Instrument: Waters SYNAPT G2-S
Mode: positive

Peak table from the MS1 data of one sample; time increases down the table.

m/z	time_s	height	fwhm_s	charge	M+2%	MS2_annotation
266.136	318	2.1e4	17	-	-
232.094	318	5.3e3	24	-	-
269.135	318	5.1e3	33	-	-
237.146	321	4.2e4	13	-	-
271.060	321	3.4e4	17	-	-
200.128	321	2.2e4	17	-	-
241.075	321	1.5e4	24	-	-
222.110	321	7.8e3	21	-	-
225.110	326	1.2e5	21	-	-
247.092	326	3.1e4	12	-	-
705.379	333	2.5e5	16	1	-
374.253	338	1.8e4	22	-	-
441.202	342	1.9e4	21	-	-
277.141	342	6.4e3	34	-	-
291.120	347	9.0e3	26	-	-
345.188	351	6.5e3	17	-	-
344.151	360	2.7e4	21	-	-
209.115	360	1.9e4	35	-	-
315.085	360	9.1e3	25	-	-
251.162	363	5.1e5	21	-	-
175.148	363	9.7e3	34	-	-
271.059	368	2.3e5	18	-	-
848.328	368	1.0e4	18	3	-
848.700	368	6.3e3	26	1	-
285.075	381	1.3e5	26	-	-
295.151	381	1.4e4	26	-	-
400.268	386	2.4e4	13	-	-
181.086	386	2.3e4	13	-	-
299.054	386	1.5e4	39	-	-
135.081	386	1.2e4	13	-	-
293.135	386	7.1e3	26	-	-
384.273	390	1.8e5	18	-	-
410.179	390	1.0e5	13	-	-
439.192	390	8.2e4	18	-	-
394.148	390	6.4e4	13	-	-
395.203	390	4.8e4	13	-	-
135.117	390	1.1e4	18	-	-
234.149	390	8.4e3	21	-	-
279.157	393	1.0e4	51	-	-
251.124	393	8.7e3	25	-	-
437.213	393	8.7e3	25	-	-
289.140	393	7.6e3	13	-	-
337.161	393	7.2e3	16	-	-
235.132	393	6.9e3	21	-	-
398.288	393	6.6e3	18	-	-
267.157	393	6.4e3	21	-	-
163.075	393	5.5e3	30	-	-
397.218	398	1.7e5	18	1	-
423.197	398	1.8e4	26	-	-
263.162	398	1.1e4	18	-	-
223.131	398	7.1e3	21	-	-
159.117	398	5.5e3	26	-	-
177.164	398	5.2e3	34	-	-
221.151	402	2.2e4	18	-	-
411.197	402	1.3e4	30	-	-
121.101	402	9.6e3	25	-	-
232.133	402	9.6e3	21	-	-
409.218	402	6.5e3	18	-	-
427.229	402	6.0e3	12	-	-
327.159	402	5.6e3	30	-	-
237.148	407	5.1e4	14	-	-
439.229	407	4.3e4	18	-	-
425.213	407	3.3e4	26	-	-
181.086	407	1.9e4	25	-	-
351.213	407	1.4e4	35	-	-
229.124	407	1.3e4	21	-	-
135.081	407	9.1e3	18	-	-
259.131	407	8.4e3	18	-	-
347.184	407	6.6e3	42	-	-
179.143	411	6.6e3	25	-	-
131.087	411	5.8e3	17	-	-
247.131	411	5.8e3	30	-	-
353.229	416	5.9e4	17	-	-
226.144	416	1.3e4	26	-	-
261.110	416	9.3e3	25	-	-
279.193	416	8.1e3	16	-	-
277.141	416	6.6e3	21	-	-
248.127	416	6.5e3	26	-	-
456.167	420	1.3e4	17	-	-
207.136	420	8.0e3	17	-	-
367.208	420	7.2e3	17	-	-
250.144	420	6.2e3	33	-	-
209.117	420	6.1e3	30	-	-
439.356	423	1.5e4	30	-	-
249.146	428	1.2e4	33	-	-
268.154	432	2.8e5	17	-	-
151.112	432	2.7e5	17	-	-
219.136	432	9.5e4	17	1	-
233.151	432	3.5e4	17	-	-
191.107	432	2.7e4	17	-	-
193.122	432	8.5e3	22	-	-
165.128	432	5.5e3	37	-	-
218.154	437	7.1e5	14	-	-
202.123	437	1.8e5	17	-	-
174.092	437	4.1e4	21	-	-
253.143	441	1.9e4	17	-	-
423.361	441	1.8e4	12	-	-
237.148	441	1.2e4	21	-	-
355.262	446	1.7e4	24	-	-
357.166	446	8.5e3	26	1	-
221.151	449	1.2e5	12	1	-
275.161	449	7.4e3	29	-	-
271.188	449	5.6e3	12	-	-
234.149	453	2.3e4	16	-	-
346.167	461	1.6e5	12	-	-	C16H28NO5S+
368.149	461	5.4e4	12	1	-
179.143	461	4.0e4	12	-	-
390.131	461	2.6e4	12	-	-
235.167	461	9.7e3	29	-	-
335.218	461	8.2e3	29	1	-
350.253	461	7.2e3	29	1	-
247.167	470	5.7e3	17	-	-
283.059	475	6.5e3	16	-	-
337.234	478	8.4e3	17	1	-
277.215	490	9.3e3	22	-	-
801.363	490	6.4e3	25	1	-
359.239	495	2.4e4	13	-	-
379.244	495	1.1e4	29	-	-
139.988	495	7.5e3	111	-	-
337.273	499	8.1e3	21	-	-
701.369	504	2.3e4	12	-	-
520.338	507	1.6e6	17	1	-	LPC 18:2, C26H50NO7P [M+H]+
478.291	507	3.5e4	17	-	-
184.074	507	1.1e4	29	-	-
277.215	511	1.0e4	21	-	-
467.203	511	7.2e3	26	1	-
439.355	511	5.7e3	29	1	-
365.135	516	1.0e5	17	1	-
817.394	516	1.6e4	29	1	13
317.208	516	1.1e4	17	-	-
381.109	516	1.0e4	17	-	-
395.240	516	9.6e3	26	-	-
496.339	519	1.4e6	17	1	-	LPC 16:0, C24H50NO7P [M+H]+
335.125	519	2.9e5	12	-	-
269.208	519	1.7e4	24	-	-
104.107	519	1.5e4	17	-	-
313.273	519	8.3e3	25	-	-
149.024	519	6.6e3	12	-	-
313.234	519	5.6e3	21	-	-
522.354	528	2.3e5	17	-	-	LPC 18:1, C26H52NO7P [M+H]+
279.232	528	2.5e4	17	-	-
482.359	528	1.8e4	21	-	-
319.224	528	1.8e4	17	-	-
283.224	536	6.8e3	21	-	-
550.430	536	6.6e3	25	1	-
350.265	540	8.8e3	12	-	-
297.239	553	4.3e4	12	1	-
341.265	553	1.1e4	17	1	-
329.247	562	7.2e3	29	-	-
311.255	565	8.8e4	17	1	-
355.282	565	1.4e4	17	1	-
256.263	565	9.6e3	17	-	-
377.169	565	5.6e3	17	1	-
327.229	565	5.5e3	17	-	-
695.391	565	5.2e3	16	-	-
282.279	569	3.5e4	21	-	-
337.234	569	1.2e4	16	-	-
399.307	569	6.9e3	12	-	-
443.333	569	6.6e3	12	-	-
250.178	574	4.6e4	13	-	-
424.281	574	3.4e4	20	-	-
266.172	574	2.8e4	13	-	-
362.303	574	2.2e4	13	1	-
325.271	578	3.0e4	12	-	-
369.297	582	2.0e4	17	-	-
413.322	582	1.0e4	17	-	-
170.097	582	7.8e3	247	1	-
457.349	582	5.8e3	17	-	-
385.272	582	5.4e3	20	-	-
339.287	594	5.1e3	16	-	-
562.366	598	1.0e4	29	-	-
229.141	603	5.3e3	247	1	-
393.296	611	6.4e3	17	-	-
441.297	626	6.6e3	15	1	-
457.270	626	6.4e3	15	1	-
217.105	635	5.4e3	251	-	-
792.586	683	6.7e4	15	1	13	PC O-38:6, C46H82NO7P [M+H]+
830.542	683	5.2e4	15	1	-
814.568	683	4.9e4	15	1	-
818.601	683	1.0e4	15	1	12	PC O-40:7, C48H84NO7P [M+H]+
557.093	688	1.7e4	13	-	-
610.181	732	1.3e4	12	1	41
631.112	732	5.5e3	23	-	-
685.433	747	1.7e4	13	-	-
663.452	747	1.1e4	23	-	-
124.087	792	2.2e4	28	1	-
103.956	796	3.8e4	15	-	-
144.982	796	2.0e4	15	1	43
105.954	796	1.7e4	15	-	-
274.873	800	6.4e3	12	-	-
118.087	804	3.0e4	24	-	-
792.587	804	2.2e4	17	-	-
100.957	809	2.6e4	14	-	-
131.930	818	1.2e4	16	-	-
133.929	818	5.7e3	16	-	-
113.964	825	2.3e4	48	-	-
141.959	825	6.7e3	52	-	-
